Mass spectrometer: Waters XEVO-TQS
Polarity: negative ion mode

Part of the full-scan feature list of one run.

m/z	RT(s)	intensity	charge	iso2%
154.798	527	1.9e6	-	-
190.842	530	8.2e6	-	-
190.970	530	7.1e6	-	-
127.909	530	2.9e6	-	-
95.128	532	7.5e6	-	-
94.872	532	5.5e6	-	-
95.064	532	5.3e6	-	-
190.650	532	4.1e6	-	-
196.604	532	2.0e6	-	-
208.448	532	1.9e6	-	-
95.192	535	4.7e6	-	-
94.680	535	4.7e6	-	-
172.660	535	3.5e6	-	-
196.860	535	2.5e6	-	-
115.232	535	2.1e6	-	-
95.000	538	6.1e6	-	-
95.256	538	5.7e6	-	-
172.724	538	4.7e6	-	-
94.616	538	4.2e6	-	-
265.105	538	3.0e6	-	-
172.532	540	3.6e6	-	-
293.081	540	1.9e6	-	-
173.236	543	3.1e6	-	-
232.839	543	2.8e6	-	-
172.468	543	2.5e6	-	-
154.670	543	2.5e6	-	-
233.031	543	2.0e6	-	-
116.961	545	2.6e6	-	-
196.540	545	2.2e6	-	-
173.300	545	2.0e6	-	-
116.576	548	3.0e6	-	-
286.615	548	2.7e6	-	-
94.488	548	2.6e6	-	-
208.960	548	2.4e6	-	-
208.896	548	2.4e6	-	-
292.697	548	1.8e6	-	-
232.903	551	2.7e6	-	-
137.000	553	2.2e6	-	-
232.647	553	2.0e6	-	-
194.491	556	4.1e6	-	-
118.881	556	2.9e6	-	-
172.916	559	4.6e6	-	-
172.596	559	4.1e6	-	-
208.512	559	2.9e6	-	-
154.606	559	2.2e6	-	-
232.455	559	1.8e6	-	-
232.967	561	1.8e6	-	-
232.711	564	2.7e6	-	-
77.137	564	1.9e6	-	-
232.775	564	1.9e6	-	-
286.551	564	1.9e6	-	-
94.808	567	5.7e6	-	-
265.297	567	2.7e6	-	-
118.753	567	2.6e6	-	-
117.217	567	2.5e6	-	-
154.926	567	2.2e6	-	-
292.633	569	1.9e6	-	-
94.744	572	4.7e6	-	-
293.273	572	1.9e6	-	-
264.657	572	1.8e6	-	-
151.725	574	1.8e6	-	-
116.704	577	2.6e6	-	-
255.822	577	2.6e6	-	-
118.945	577	2.1e6	-	-
119.009	577	2.0e6	-	-
118.817	577	2.0e6	-	-
77.201	577	1.8e6	-	-
154.734	580	2.3e6	-	-
62.283	585	3.2e6	-	-
118.625	588	2.0e6	-	-
292.889	590	1.8e6	-	-
77.009	593	2.5e6	-	-
293.081	593	1.8e6	-	-
119.265	596	2.1e6	-	-
264.593	598	2.1e6	-	-
118.689	601	2.2e6	-	-
227.078	601	1.8e6	-	-
292.825	601	1.8e6	-	-
151.917	606	2.2e6	-	-
632.028	606	2.1e6	-	-
241.098	606	2.0e6	-	-
76.945	609	2.4e6	-	-
76.689	609	2.0e6	-	-
133.735	609	2.0e6	-	-
265.361	611	3.3e6	-	-
451.838	611	2.1e6	-	-
266.577	611	2.0e6	-	-
133.799	611	2.0e6	-	-
76.817	611	1.8e6	-	-
478.659	619	3.4e6	-	-
256.398	619	2.9e6	-	-
479.427	619	2.4e6	-	-
152.109	619	2.0e6	-	-
141.033	622	4.1e6	-	-
479.107	622	2.9e6	-	-
498.887	622	2.7e6	-	-
292.761	622	2.1e6	-	-
283.926	622	1.8e6	-	-
152.237	624	2.9e6	-	-
284.438	624	2.1e6	-	-
451.646	624	1.9e6	-	-
477.955	627	5.1e6	-	-
283.798	627	2.0e6	-	-
240.778	627	1.9e6	-	-
114.528	627	1.8e6	-	-
478.595	630	3.9e6	-	-
264.977	630	2.9e6	-	-
284.118	630	2.4e6	-	-
151.469	630	1.8e6	-	-
293.145	630	1.8e6	-	-
116.704	630	1.8e6	-	-
478.339	632	5.1e6	-	-
451.198	632	4.0e6	-	-
265.041	632	2.7e6	-	-
114.784	635	2.4e6	-	-
267.025	635	2.3e6	-	-
135.719	635	2.0e6	-	-
157.167	635	1.9e6	-	-
172.596	638	2.0e6	-	-
479.555	638	1.9e6	-	-
265.233	640	2.7e6	-	-
478.915	640	2.4e6	-	-
256.462	643	1.9e6	-	-
478.467	646	5.3e6	-	-
284.374	646	2.4e6	-	-
283.734	646	2.3e6	-	-
292.953	646	2.0e6	-	-
450.942	648	4.1e6	-	-
479.171	648	2.3e6	-	-
136.104	648	1.8e6	-	-
293.017	648	1.8e6	-	-
256.398	648	1.8e6	-	-
452.222	651	2.0e6	-	-
152.045	653	2.7e6	-	-
266.705	656	2.0e6	-	-
576.532	656	1.8e6	-	-
119.137	659	2.9e6	-	-
267.089	659	2.6e6	-	-
134.119	659	1.9e6	-	-
267.154	661	2.1e6	-	-
256.526	661	2.0e6	-	-
265.169	664	2.6e6	-	-
265.233	664	2.5e6	-	-
134.247	664	2.3e6	-	-
266.833	664	2.2e6	-	-
269.074	664	2.2e6	-	-
479.491	664	1.9e6	-	-
134.055	664	1.8e6	-	-
451.390	667	3.5e6	-	-
152.173	667	2.6e6	-	-
265.425	667	2.2e6	-	-
284.566	667	1.8e6	-	-
256.078	669	3.3e6	-	-
265.297	669	2.3e6	-	-
268.946	669	2.2e6	-	-
151.853	672	3.5e6	-	-
477.763	675	3.2e6	-	-
133.927	677	3.4e6	-	-
479.235	677	2.5e6	-	-
266.897	677	2.4e6	-	-
266.769	677	2.0e6	-	-
283.606	680	3.5e6	-	-
292.697	680	2.5e6	-	-
479.043	680	2.3e6	-	-
147.051	680	1.9e6	-	-
451.582	688	3.7e6	-	-
478.723	688	2.6e6	-	-
241.034	688	2.5e6	-	-
146.987	688	2.3e6	-	-
292.825	688	1.8e6	-	-
58.442	690	3.0e6	-	-
451.518	690	2.8e6	-	-
269.010	690	2.4e6	-	-
499.079	690	2.1e6	-	-
172.532	690	2.1e6	-	-
118.753	693	1.8e6	-	-
269.330	696	1.8e6	-	-
283.862	698	2.7e6	-	-
265.361	698	2.2e6	-	-
93.016	698	1.8e6	-	-
450.814	704	4.4e6	-	-
266.577	704	2.4e6	-	-
479.619	704	2.3e6	-	-
498.375	704	1.8e6	-	-
451.454	706	3.2e6	-	-
284.054	709	2.2e6	-	-
264.785	709	1.8e6	-	-
133.863	711	2.3e6	-	-
253.454	711	1.8e6	-	-
201.214	714	1.9e6	-	-
498.439	714	1.8e6	-	-
451.262	717	3.7e6	-	-
61.451	717	2.7e6	-	-
180.919	717	2.3e6	-	-
284.502	717	2.2e6	-	-
241.290	717	2.1e6	-	-
92.695	717	1.8e6	-	-
115.232	719	1.9e6	-	-
92.759	722	2.3e6	-	-
283.734	722	1.9e6	-	-
